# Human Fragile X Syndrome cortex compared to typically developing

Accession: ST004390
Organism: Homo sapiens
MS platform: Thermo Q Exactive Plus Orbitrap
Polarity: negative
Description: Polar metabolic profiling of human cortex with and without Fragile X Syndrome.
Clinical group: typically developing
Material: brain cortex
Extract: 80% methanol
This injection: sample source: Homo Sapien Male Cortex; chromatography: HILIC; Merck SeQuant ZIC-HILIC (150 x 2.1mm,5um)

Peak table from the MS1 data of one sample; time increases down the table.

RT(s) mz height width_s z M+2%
15 159.067 1.3e5 7 - -
15 163.062 1.2e5 7 - -
15 186.078 1.2e5 7 - -
15 147.067 1.2e5 7 - -
15 107.024 1.1e5 9 - -
15 122.035 1.1e5 7 - -
15 175.062 1.1e5 6 - -
15 144.056 1.1e5 6 - -
15 198.078 1.1e5 6 - -
15 146.071 1.0e5 7 - -
15 149.046 8.9e4 6 - -
15 189.078 8.9e4 7 - -
15 172.062 8.2e4 6 - -
15 173.046 7.5e4 7 - -
15 138.066 7.3e4 7 - -
15 210.078 6.8e4 4 - -
15 146.035 6.6e4 6 - -
15 134.071 6.6e4 7 - -
15 183.067 6.5e4 6 - -
15 160.051 6.1e4 6 - -
15 213.089 6.1e4 4 - -
15 187.062 5.9e4 7 - -
15 202.073 5.9e4 7 - -
15 164.046 5.7e4 6 - -
15 161.082 5.5e4 6 - -
15 190.073 5.5e4 6 - -
15 119.060 5.3e4 7 - -
15 133.040 4.9e4 7 - -
15 165.077 4.8e4 7 - -
15 200.094 4.7e4 6 - -
15 201.077 4.7e4 7 - -
15 158.046 4.6e4 6 - -
15 216.089 4.6e4 7 - -
15 214.073 4.3e4 6 - -
15 152.046 4.3e4 9 - -
15 135.030 4.2e4 4 - -
15 164.082 4.2e4 9 - -
15 119.024 4.1e4 6 - -
15 184.062 4.0e4 7 - -
15 212.094 3.7e4 7 - -
